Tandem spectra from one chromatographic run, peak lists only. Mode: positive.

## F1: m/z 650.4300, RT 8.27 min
Peak m/z | Relative intensity
112.1087 | 598
125.0000 | 569
133.0919 | 469
184.0896 | 1053
217.0540 | 469
304.0251 | 526
309.1445 | 526
322.9117 | 540
332.1963 | 469
335.2443 | 469
337.2313 | 640
340.9244 | 540
342.2326 | 469
346.0096 | 1864
356.0466 | 555
364.0322 | 512
367.9796 | 612
394.1901 | 540
460.9376 | 583
479.3701 | 569
501.0105 | 598
536.0726 | 683
570.1476 | 484
572.3272 | 512
582.2216 | 540
616.2802 | 612
648.4344 | 868
650.4340 | 10000

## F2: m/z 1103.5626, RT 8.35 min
Peak m/z | Relative intensity
101.0766 | 870
138.0519 | 812
184.0741 | 986
288.1722 | 928
292.1076 | 967
315.0858 | 2340
316.0694 | 774
416.1748 | 870
529.0809 | 4739
555.0472 | 2205
570.5035 | 754
577.0408 | 793
588.2847 | 967
612.2593 | 1122
653.5601 | 754
672.2684 | 774
702.0261 | 754
721.5029 | 909
758.5680 | 10000
759.5763 | 4680
780.6064 | 928
781.5344 | 1799
782.6082 | 1083
783.5641 | 1683
784.5853 | 1122
808.5555 | 948
972.1206 | 793
1103.5625 | 5820

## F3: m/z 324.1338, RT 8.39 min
Peak m/z | Relative intensity
91.0492 | 1598
92.0507 | 158
93.0663 | 140
109.0679 | 119
110.0944 | 10000
111.1021 | 1553
112.1035 | 132
125.1022 | 637
126.1034 | 107
127.1205 | 1824
153.0970 | 141
155.0199 | 123
301.2139 | 121
324.1347 | 9756

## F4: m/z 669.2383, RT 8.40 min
Peak m/z | Relative intensity
110.0928 | 501
127.1182 | 219
149.1026 | 166
285.0728 | 206
324.1377 | 1312
325.1337 | 283
326.1298 | 116
345.1298 | 652
346.1180 | 10000
347.1224 | 1722
348.1119 | 656
349.1115 | 137

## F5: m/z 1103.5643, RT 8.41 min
Peak m/z | Relative intensity
184.0765 | 2091
293.0888 | 1028
315.0936 | 923
331.0597 | 801
353.0567 | 749
369.0714 | 784
386.4203 | 906
390.9918 | 836
423.2065 | 784
514.4662 | 836
529.0531 | 3206
555.0482 | 1951
556.0489 | 1080
714.0011 | 993
716.1323 | 784
721.4792 | 1411
758.5729 | 10000
759.5696 | 3049
760.5684 | 1342
780.5396 | 3362
781.5387 | 2927
782.5511 | 6743
783.5555 | 1586
784.5816 | 1342
785.2351 | 801
792.1407 | 975
1070.3668 | 767
1103.5746 | 3484

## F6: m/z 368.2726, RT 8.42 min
Peak m/z | Relative intensity
95.0818 | 591
97.0945 | 227
109.0901 | 189
110.0904 | 365
111.0948 | 667
119.0891 | 302
125.0872 | 245
264.2657 | 271
264.9807 | 680
279.1205 | 308
279.9979 | 510
287.2201 | 176
301.1108 | 283
310.1653 | 239
315.3888 | 164
321.9853 | 182
324.0042 | 667
324.1339 | 2688
324.3958 | 233
324.8685 | 138
325.0191 | 271
325.1324 | 547
332.1518 | 107
350.2441 | 138
354.0124 | 189
366.2687 | 573
366.4124 | 189
368.2775 | 10000

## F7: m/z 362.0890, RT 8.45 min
Peak m/z | Relative intensity
97.0685 | 1650
98.0769 | 1532
99.0862 | 1986
106.0371 | 959
109.9595 | 640
110.9741 | 808
111.0854 | 2407
112.0953 | 4763
115.9550 | 741
116.9772 | 1835
127.9772 | 757
131.9742 | 573
140.0000 | 454
149.1318 | 724
166.9981 | 623
171.0061 | 673
258.0260 | 1650
259.1479 | 859
300.0369 | 1515
302.0201 | 10000
303.0225 | 2593
327.2631 | 2812
343.2492 | 606
345.2305 | 589
345.8600 | 741
346.0075 | 8823
346.9952 | 1111
362.0840 | 1750

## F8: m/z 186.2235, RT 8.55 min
Peak m/z | Relative intensity
128.1472 | 1509
130.1563 | 10000
131.1643 | 983
131.9691 | 1263

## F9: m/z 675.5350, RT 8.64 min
Peak m/z | Relative intensity
89.0515 | 216
91.0464 | 259
104.1011 | 285
112.0773 | 232
125.0002 | 2438
137.0915 | 211
184.0765 | 2222
185.1195 | 259
279.1501 | 201
293.0977 | 850
293.1946 | 201
302.0919 | 211
308.0295 | 201
310.3424 | 206
324.1329 | 269
348.0392 | 216
353.2083 | 195
418.0147 | 227
428.1638 | 216
456.2769 | 201
494.4838 | 227
535.4307 | 216
630.2687 | 211
652.1519 | 338
657.5047 | 628
658.5646 | 206
663.9341 | 227
675.5323 | 10000

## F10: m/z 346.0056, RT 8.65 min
Peak m/z | Relative intensity
95.0548 | 1080
97.0725 | 3074
98.0866 | 1274
98.9820 | 1053
100.0848 | 1385
108.0693 | 997
111.0938 | 3850
112.0983 | 8613
113.0917 | 1219
113.9540 | 1246
137.0412 | 1412
146.0005 | 1219
155.0203 | 1025
156.9500 | 859
157.0003 | 1108
172.0021 | 997
187.0242 | 1025
211.1800 | 1440
258.0285 | 4377
259.0235 | 914
259.2077 | 1440
265.2669 | 1329
286.2359 | 1108
301.2119 | 914
302.0173 | 10000
303.0304 | 2576
313.1978 | 997
344.2787 | 4294

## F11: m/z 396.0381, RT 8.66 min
Peak m/z | Relative intensity
107.0190 | 2157
109.0112 | 2615
116.9416 | 1569
120.0477 | 2810
165.1365 | 2615
259.1624 | 2091
282.2041 | 2418
299.8657 | 523
300.0017 | 719
302.0263 | 2615
315.0671 | 915
316.0822 | 2222
316.8324 | 784
318.9928 | 523
319.1908 | 1503
338.1372 | 1635
344.0022 | 1438
357.2676 | 3857
375.2096 | 1438
375.9610 | 980
377.8161 | 654
378.2602 | 915
379.0831 | 2876
379.3142 | 10000
380.3292 | 4119
381.4650 | 850
394.3029 | 7515

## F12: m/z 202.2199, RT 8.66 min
Peak m/z | Relative intensity
95.9612 | 246
100.1058 | 10000
130.0438 | 1478
141.1077 | 690
142.1604 | 6504
142.8957 | 591
143.1480 | 1823

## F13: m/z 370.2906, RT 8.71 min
Peak m/z | Relative intensity
107.0836 | 225
109.1343 | 243
110.0525 | 196
111.0582 | 166
132.9314 | 208
133.0744 | 136
187.0903 | 184
264.9948 | 415
265.2896 | 107
267.0742 | 285
279.0040 | 190
281.2654 | 148
283.0898 | 125
295.1857 | 255
306.2500 | 202
309.7341 | 142
311.0421 | 196
311.2156 | 1025
312.2129 | 231
319.2299 | 184
324.0102 | 249
324.3198 | 160
340.9768 | 125
351.2337 | 427
355.0868 | 178
357.3146 | 391
368.4246 | 166
370.2945 | 10000

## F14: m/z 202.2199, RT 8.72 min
Peak m/z | Relative intensity
100.1087 | 6621
142.1579 | 10000
143.1605 | 2150

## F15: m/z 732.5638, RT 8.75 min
Peak m/z | Relative intensity
98.9839 | 274
104.0961 | 144
105.1290 | 158
124.9970 | 1239
184.0788 | 1919
275.1765 | 155
315.0690 | 180
346.0625 | 173
409.3112 | 187
417.1028 | 137
439.1336 | 151
453.1912 | 144
495.3491 | 144
545.9369 | 140
560.1339 | 140
581.3459 | 140
589.5209 | 155
591.5246 | 184
607.0056 | 194
673.4544 | 148
712.7239 | 148
713.6001 | 223
713.9757 | 212
714.9705 | 144
729.5959 | 609
730.5797 | 720
730.8529 | 238
732.5643 | 10000

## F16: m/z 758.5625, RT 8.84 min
Peak m/z | Relative intensity
98.9774 | 95
104.1040 | 239
124.9972 | 1190
184.0770 | 1039
185.0780 | 74
756.5612 | 118
758.5686 | 10000

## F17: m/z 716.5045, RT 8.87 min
Peak m/z | Relative intensity
86.0900 | 724
95.0765 | 1009
96.0772 | 493
107.0809 | 439
125.0101 | 987
184.0717 | 384
281.2649 | 428
282.2771 | 1514
300.2894 | 800
306.2689 | 636
344.0065 | 373
346.0222 | 450
354.0158 | 581
452.2954 | 570
460.4111 | 439
509.3946 | 461
539.1245 | 526
573.4795 | 2335
574.4907 | 1831
575.4996 | 10000
576.5119 | 4146
577.5105 | 2917
582.0100 | 482
587.2885 | 395
591.8605 | 406
713.4797 | 537
714.4736 | 8477
716.4984 | 2861

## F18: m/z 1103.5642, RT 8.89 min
Peak m/z | Relative intensity
104.0998 | 1242
184.0725 | 594
396.0356 | 637
438.1494 | 584
508.3264 | 722
509.3795 | 658
529.0775 | 3833
555.0408 | 552
570.6320 | 435
575.4943 | 966
597.4639 | 1794
598.4914 | 488
602.5312 | 446
619.4815 | 424
666.4911 | 510
690.4956 | 828
732.5820 | 446
758.5784 | 10000
759.5773 | 4829
760.5724 | 594
761.5782 | 457
780.5367 | 1964
781.5544 | 541
809.6340 | 701
841.3212 | 488
1075.4675 | 467
1089.5592 | 520
1101.5684 | 870

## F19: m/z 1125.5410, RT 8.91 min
Peak m/z | Relative intensity
104.1120 | 2588
184.0743 | 5889
315.1377 | 1354
463.0742 | 1188
492.4654 | 1354
529.1094 | 1283
551.0316 | 1996
595.3522 | 1331
597.4885 | 1710
598.4867 | 2067
599.3673 | 1212
625.5039 | 1331
659.2483 | 1426
721.4763 | 2446
722.4702 | 2874
726.5508 | 1164
756.5559 | 1354
758.5705 | 7080
759.5689 | 3823
760.5810 | 2280
780.5806 | 2827
781.5542 | 2612
782.5512 | 2756
783.5810 | 3230
784.5730 | 1401
1105.5630 | 2233
1109.4742 | 1283
1125.5431 | 10000

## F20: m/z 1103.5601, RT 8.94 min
Peak m/z | Relative intensity
104.1047 | 1191
184.0749 | 1515
473.3283 | 590
496.3203 | 775
498.3560 | 590
508.3208 | 1676
529.0732 | 5732
530.0692 | 1237
555.0544 | 1410
575.4769 | 751
597.4842 | 636
604.5369 | 590
692.0516 | 555
694.5118 | 624
712.4619 | 948
721.4877 | 543
758.5619 | 10000
759.5682 | 3386
759.8485 | 590
760.6239 | 890
780.5587 | 2485
781.5590 | 693
782.5793 | 671
785.5719 | 578
796.8279 | 601
1101.5857 | 798
1101.8018 | 590
1103.5730 | 7466

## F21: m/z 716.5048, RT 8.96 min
Peak m/z | Relative intensity
98.9745 | 533
110.0995 | 558
111.1155 | 660
121.1142 | 596
124.9951 | 596
126.0294 | 533
263.2094 | 609
282.2671 | 952
309.2928 | 609
346.0063 | 812
348.0764 | 533
352.9175 | 571
372.2963 | 546
491.5032 | 609
573.4942 | 5747
574.4923 | 3821
575.5001 | 10000
576.5063 | 5205
577.5156 | 850
577.6516 | 622
578.5264 | 736
655.4436 | 660
695.4265 | 546
697.1615 | 558
701.5352 | 508
713.4991 | 800
714.4776 | 9048
716.4943 | 5049

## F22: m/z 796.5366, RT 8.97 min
Peak m/z | Relative intensity
125.0073 | 5119
273.9419 | 4522
310.1501 | 5000
339.8485 | 3928
347.0202 | 3689
380.3376 | 5713
383.2527 | 4403
405.1000 | 4287
434.9550 | 1666
444.2576 | 3213
452.2072 | 1548
509.2530 | 2500
526.3110 | 5239
599.4897 | 1904
600.2454 | 2857
627.3362 | 3213
655.5571 | 4048
659.5623 | 1904
679.4745 | 2976
697.5187 | 2381
737.4680 | 10000
738.4638 | 3096
738.6685 | 4167
739.4937 | 3333
779.4686 | 4761
780.5803 | 2619
784.5044 | 2976
793.7779 | 2024

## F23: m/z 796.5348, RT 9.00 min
Peak m/z | Relative intensity
124.9963 | 7369
259.2291 | 4212
300.1086 | 7017
346.1759 | 5440
357.3319 | 5087
437.1852 | 7369
440.1374 | 4386
474.2482 | 5440
490.3123 | 4212
494.9287 | 5087
516.3342 | 3508
526.3322 | 3334
611.5128 | 4560
615.4471 | 6490
626.2563 | 10000
656.5659 | 4739
693.3759 | 5087
715.4993 | 3158
737.4860 | 7017
738.4344 | 3685
739.1896 | 4560
739.4160 | 7896
759.5380 | 3685
766.3459 | 4913
780.7028 | 6315
781.5810 | 7369
789.8258 | 3859
794.1265 | 4212

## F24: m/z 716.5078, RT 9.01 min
Peak m/z | Relative intensity
95.0835 | 689
107.0836 | 707
109.0986 | 1449
123.0798 | 707
123.1380 | 654
124.9916 | 1025
125.9961 | 742
135.1184 | 654
151.0735 | 689
185.0712 | 1025
315.2838 | 601
362.8958 | 742
389.9632 | 707
398.1411 | 707
441.2402 | 742
452.2421 | 813
461.3006 | 636
517.2019 | 936
573.4883 | 7544
574.4878 | 3323
574.7615 | 742
575.5054 | 10000
576.5075 | 6411
577.5073 | 2544
669.9626 | 901
697.5255 | 707
714.4662 | 9238
714.7034 | 1025

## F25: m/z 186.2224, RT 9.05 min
Peak m/z | Relative intensity
128.1302 | 394
130.1555 | 10000
131.1653 | 788
137.1166 | 219
186.2207 | 3174

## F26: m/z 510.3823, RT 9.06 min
Peak m/z | Relative intensity
104.1043 | 2908
109.0983 | 275
124.9990 | 700
129.0925 | 317
258.1102 | 258
304.0278 | 358
314.0343 | 292
321.9825 | 175
327.1937 | 342
335.2083 | 158
345.0201 | 275
345.9982 | 317
363.2468 | 250
366.2731 | 258
368.2849 | 417
373.2931 | 342
391.2010 | 300
396.1828 | 267
414.3082 | 442
415.1803 | 292
447.0950 | 167
460.7185 | 183
463.3623 | 150
479.3134 | 183
492.3954 | 258
494.2242 | 167
494.3728 | 208
510.3887 | 10000

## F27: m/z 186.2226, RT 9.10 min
Peak m/z | Relative intensity
116.9651 | 1644
128.1337 | 891
130.1540 | 10000
131.0016 | 308
137.9580 | 753
152.9483 | 274

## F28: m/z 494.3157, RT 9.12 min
Peak m/z | Relative intensity
86.0906 | 163
95.0739 | 168
98.9809 | 525
104.1084 | 2847
105.1031 | 662
124.9967 | 1285
258.1132 | 421
283.1070 | 198
306.0583 | 211
311.2528 | 288
312.2528 | 172
329.1638 | 133
378.1878 | 163
385.8425 | 155
391.1328 | 163
414.9310 | 241
417.2509 | 348
419.2348 | 150
443.3052 | 172
458.3161 | 163
476.3185 | 1573
477.3343 | 408
477.4804 | 163
478.3193 | 284
479.3685 | 138
488.9984 | 284
491.1882 | 189
494.3215 | 10000

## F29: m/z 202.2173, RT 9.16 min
Peak m/z | Relative intensity
100.1060 | 6777
142.1628 | 10000
143.1584 | 542
144.1341 | 1235

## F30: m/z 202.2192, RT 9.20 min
Peak m/z | Relative intensity
100.1064 | 8213
102.1124 | 1320
141.8781 | 264
142.1582 | 10000
143.1593 | 2346
146.1615 | 939

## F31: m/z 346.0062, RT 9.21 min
Peak m/z | Relative intensity
92.0377 | 732
95.0522 | 657
97.0732 | 3157
98.0199 | 253
107.0433 | 1237
111.0974 | 1364
112.0963 | 7349
113.1164 | 1010
114.9332 | 833
119.9654 | 631
145.9865 | 1035
147.9774 | 757
173.0506 | 707
231.0419 | 631
256.0282 | 934
258.0308 | 3408
259.0315 | 707
261.0214 | 1136
264.2643 | 1086
285.2078 | 757
293.1584 | 732
302.0132 | 10000
303.0269 | 1111
311.3026 | 530
327.2710 | 808
327.9138 | 631
328.3067 | 909
329.2541 | 1616

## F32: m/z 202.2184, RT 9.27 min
Peak m/z | Relative intensity
100.1083 | 6523
128.1400 | 1505
142.1542 | 10000
143.0715 | 573
143.1586 | 3906
143.9060 | 645
144.1407 | 1685
144.9535 | 573
146.1489 | 2617
184.2065 | 1111
199.7678 | 681

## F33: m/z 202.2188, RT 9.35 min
Peak m/z | Relative intensity
100.1070 | 5352
101.1088 | 1058
115.9741 | 1186
141.8871 | 641
142.1542 | 10000
143.1634 | 1378
146.1453 | 1346
185.0563 | 288

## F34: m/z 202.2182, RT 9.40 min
Peak m/z | Relative intensity
98.0896 | 1210
100.1119 | 5908
142.0419 | 213
142.1658 | 10000
143.1855 | 3274
146.1576 | 1388
202.2182 | 997

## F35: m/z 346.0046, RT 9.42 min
Peak m/z | Relative intensity
95.0543 | 1208
97.0690 | 3489
99.9376 | 1099
101.9574 | 1071
107.9506 | 687
111.0883 | 3765
112.0998 | 961
113.1016 | 1292
114.0018 | 522
116.9521 | 1236
143.9690 | 961
145.9193 | 220
145.9832 | 412
173.0465 | 1208
258.0248 | 1676
259.0308 | 906
265.1029 | 1016
265.2501 | 906
271.8948 | 275
281.2614 | 659
302.0184 | 10000
302.2299 | 330
303.0151 | 1868
304.7582 | 632
310.0118 | 494
312.6940 | 357
320.1955 | 275
327.1055 | 1593

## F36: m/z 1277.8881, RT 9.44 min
Peak m/z | Relative intensity
104.1037 | 1455
184.0939 | 208
291.0680 | 134
483.2570 | 160
502.3249 | 833
503.3373 | 378
520.3378 | 10000
521.3398 | 3137
522.3431 | 522
534.3377 | 131
544.3349 | 142
545.3268 | 137
666.4893 | 260
721.4840 | 171
758.5607 | 6675
758.8022 | 231
759.1018 | 126
759.5713 | 3430
760.5803 | 704
780.5511 | 155
781.5305 | 318
796.4721 | 123
797.5388 | 137
798.5195 | 142
804.5520 | 139
1008.3128 | 158
1275.8566 | 208
1277.8992 | 3647

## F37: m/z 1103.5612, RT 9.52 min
Peak m/z | Relative intensity
185.0794 | 796
515.4414 | 749
520.3495 | 1420
529.0670 | 3604
530.0610 | 1217
548.0175 | 780
555.0518 | 1092
597.4753 | 1622
603.5050 | 1030
626.1989 | 640
650.5212 | 624
672.4007 | 873
675.5237 | 1154
691.5472 | 796
697.5227 | 827
721.4435 | 1263
725.5977 | 858
758.5657 | 10000
759.5557 | 3276
759.7224 | 656
760.5817 | 2216
780.5470 | 2496
781.5457 | 858
782.5828 | 1217
804.5516 | 796
831.5818 | 764
1101.6204 | 749
1103.5653 | 9531

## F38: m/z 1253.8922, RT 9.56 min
Peak m/z | Relative intensity
104.1051 | 1013
184.0737 | 2417
186.0768 | 215
349.1296 | 211
478.3204 | 513
479.3194 | 320
496.3400 | 8804
496.8802 | 197
497.0355 | 215
497.3455 | 2571
498.3498 | 474
498.4652 | 193
499.3421 | 211
666.4663 | 259
697.5054 | 228
703.5728 | 1180
704.5546 | 303
758.5611 | 10000
759.3807 | 298
759.5680 | 4670
760.5667 | 1324
761.5761 | 206
774.5540 | 294
780.5535 | 873
796.5118 | 338
821.0803 | 224
888.5949 | 219
1253.9012 | 6948

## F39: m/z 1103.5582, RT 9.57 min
Peak m/z | Relative intensity
125.0113 | 511
184.0656 | 1626
307.0410 | 546
478.3271 | 558
496.3445 | 848
497.3596 | 430
527.0759 | 441
529.0710 | 3564
530.0754 | 534
547.3539 | 906
575.5000 | 767
594.3886 | 511
597.4827 | 1185
666.4537 | 464
673.3930 | 581
698.6196 | 592
704.5340 | 476
723.4474 | 499
745.0029 | 499
758.5601 | 10000
759.5647 | 3264
760.5673 | 871
780.5494 | 1974
796.5264 | 441
797.5135 | 476
809.5429 | 441
810.7267 | 464
1101.5930 | 604

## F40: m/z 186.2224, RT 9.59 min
Peak m/z | Relative intensity
119.9665 | 938
130.1562 | 10000
131.1572 | 2386
186.2214 | 1126

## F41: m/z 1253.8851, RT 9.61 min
Peak m/z | Relative intensity
104.1026 | 964
135.1362 | 214
184.0773 | 1245
324.9890 | 280
478.3733 | 370
479.3141 | 451
493.6038 | 276
496.3353 | 10000
497.3365 | 3184
498.3570 | 551
510.3587 | 632
522.2915 | 214
640.7697 | 271
651.4420 | 290
655.4719 | 238
677.4370 | 242
690.4950 | 223
703.5537 | 637
704.5668 | 798
705.5982 | 271
758.5624 | 8320
758.8261 | 380
759.5665 | 4846
760.5663 | 1230
761.5604 | 389
774.6057 | 347
804.5641 | 219
1253.9006 | 7988

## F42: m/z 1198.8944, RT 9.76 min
Peak m/z | Relative intensity
104.1048 | 1748
184.0733 | 1436
459.2376 | 519
478.3369 | 605
496.3378 | 10000
497.3374 | 2815
498.3329 | 735
510.3367 | 250
518.2999 | 336
598.4740 | 250
650.4271 | 293
674.4255 | 528
679.3900 | 394
680.4092 | 264
685.5630 | 600
702.4655 | 255
703.5804 | 1465
704.5862 | 836
706.4550 | 259
707.5504 | 547
758.5762 | 1301
759.5621 | 802
760.5669 | 370
780.5598 | 403
781.5490 | 264
783.5710 | 298
784.5808 | 250
1198.9044 | 6255

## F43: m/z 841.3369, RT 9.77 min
Peak m/z | Relative intensity
104.1104 | 3743
269.0183 | 1230
340.2810 | 1128
359.3836 | 1487
478.3185 | 3179
479.3169 | 3538
480.3620 | 1641
495.4565 | 1077
495.8596 | 1282
496.3309 | 9434
497.3292 | 10000
497.4745 | 1948
498.3350 | 4050
518.3095 | 1538
519.3127 | 1128
529.0760 | 1846
535.2778 | 2051
536.2933 | 3384
623.4690 | 2051
745.4008 | 1230
760.5571 | 1589
784.5388 | 1846
785.6249 | 2256
786.6088 | 1538
799.5312 | 1282
811.6404 | 1077
824.3243 | 2051
825.3359 | 1692

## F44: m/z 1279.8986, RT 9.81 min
Peak m/z | Relative intensity
104.1057 | 3374
184.0755 | 842
478.3420 | 486
479.3215 | 437
496.3373 | 10000
496.4855 | 635
497.3452 | 2025
498.3582 | 471
505.3383 | 281
518.3210 | 1023
519.3232 | 229
520.3441 | 430
522.3497 | 1470
523.3611 | 590
703.5557 | 253
721.4905 | 374
725.5514 | 430
758.5637 | 1300
759.5651 | 1158
780.5623 | 458
781.5500 | 714
782.5656 | 3259
782.8129 | 277
783.5740 | 808
784.5754 | 2820
785.5867 | 1290
786.5826 | 444
1277.8937 | 3013

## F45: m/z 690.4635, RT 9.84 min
Peak m/z | Relative intensity
98.9805 | 69
104.1086 | 392
112.0976 | 102
124.9970 | 529
184.0751 | 527
254.2164 | 88
280.2881 | 55
398.1390 | 67
478.3336 | 50
496.3972 | 59
507.4054 | 79
516.3573 | 60
547.4766 | 57
548.5240 | 55
594.3625 | 60
597.3244 | 55
603.0115 | 57
636.4137 | 79
639.4537 | 92
649.6293 | 54
673.4612 | 64
684.1784 | 52
685.1896 | 52
687.4730 | 52
687.6293 | 104
688.4283 | 135
690.4675 | 10000

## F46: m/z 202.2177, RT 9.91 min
Peak m/z | Relative intensity
100.1060 | 4912
101.1087 | 727
128.1472 | 1203
133.9644 | 1153
142.0864 | 526
142.1624 | 10000
143.0430 | 451
143.1551 | 1228
184.2000 | 150
195.9245 | 125

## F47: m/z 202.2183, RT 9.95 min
Peak m/z | Relative intensity
95.0804 | 858
100.1079 | 6167
101.1090 | 1223
130.0884 | 365
141.0144 | 438
142.1581 | 10000
146.1742 | 529
147.1173 | 493

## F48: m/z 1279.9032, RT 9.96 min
Peak m/z | Relative intensity
104.1045 | 1643
184.0705 | 688
478.2851 | 200
496.3282 | 1873
497.3289 | 446
504.3426 | 509
518.3315 | 220
519.3093 | 176
522.3539 | 10000
523.3564 | 3447
524.3586 | 379
536.3582 | 226
703.5767 | 216
725.5333 | 409
726.5461 | 236
756.5668 | 223
757.8032 | 216
758.5689 | 8232
759.5669 | 4624
760.5703 | 1218
780.5690 | 306
781.5193 | 253
782.5610 | 343
783.5737 | 336
783.7512 | 190
784.5909 | 336
1277.9066 | 502
1279.9127 | 6704

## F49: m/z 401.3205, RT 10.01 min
Peak m/z | Relative intensity
95.0829 | 940
98.9822 | 1018
99.0851 | 313
101.0902 | 887
108.0706 | 783
112.0904 | 1175
116.9809 | 783
121.1440 | 1018
131.1123 | 418
258.0113 | 992
277.2167 | 3655
277.9246 | 601
283.2691 | 731
284.7138 | 313
293.9969 | 1071
295.2274 | 10000
296.2302 | 1593
299.2693 | 1018
305.7923 | 392
311.2895 | 836
327.0482 | 548
347.3260 | 1018
365.2799 | 914
370.2276 | 1541
382.1763 | 705
383.8548 | 183
385.2380 | 548

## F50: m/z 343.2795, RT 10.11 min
Peak m/z | Relative intensity
98.9744 | 4351
101.0547 | 2976
112.0901 | 1527
131.1135 | 1985
131.9759 | 3359
157.0329 | 2443
171.0151 | 3130
199.8263 | 458
257.7689 | 992
258.0491 | 2976
263.9283 | 1603
264.0265 | 687
264.2673 | 10000
265.2659 | 9160
298.0110 | 1680
298.1823 | 3281
302.0266 | 6182
327.2189 | 2900
341.3333 | 2595

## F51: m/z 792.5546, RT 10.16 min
Peak m/z | Relative intensity
93.0661 | 415
105.0928 | 768
107.0981 | 540
109.0888 | 830
125.0070 | 872
263.2727 | 498
309.0353 | 581
341.2879 | 1141
483.2939 | 560
588.5161 | 1038
595.4825 | 623
624.4932 | 706
637.4907 | 643
651.5348 | 10000
651.9243 | 436
652.5367 | 9399
653.5372 | 5913
654.5341 | 1100
655.5786 | 1121
657.3729 | 540
661.3206 | 415
696.5430 | 519
722.7358 | 436
737.4421 | 1245
745.5750 | 560
780.5543 | 955
780.7345 | 706
781.5414 | 830

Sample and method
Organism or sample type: Homo sapiens
Acquired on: micrOTOF-Q II
Study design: Metabolomics and lipidomics of cells infected with SARS-CoV-2 to find biomarkers of the inflammatory condition.
Method: HPLC-MS, micrOTOF-Q II
Study: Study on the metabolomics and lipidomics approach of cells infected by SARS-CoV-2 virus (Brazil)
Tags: mass spectrometry, metabolomics, lipidomics, SARS-CoV-2
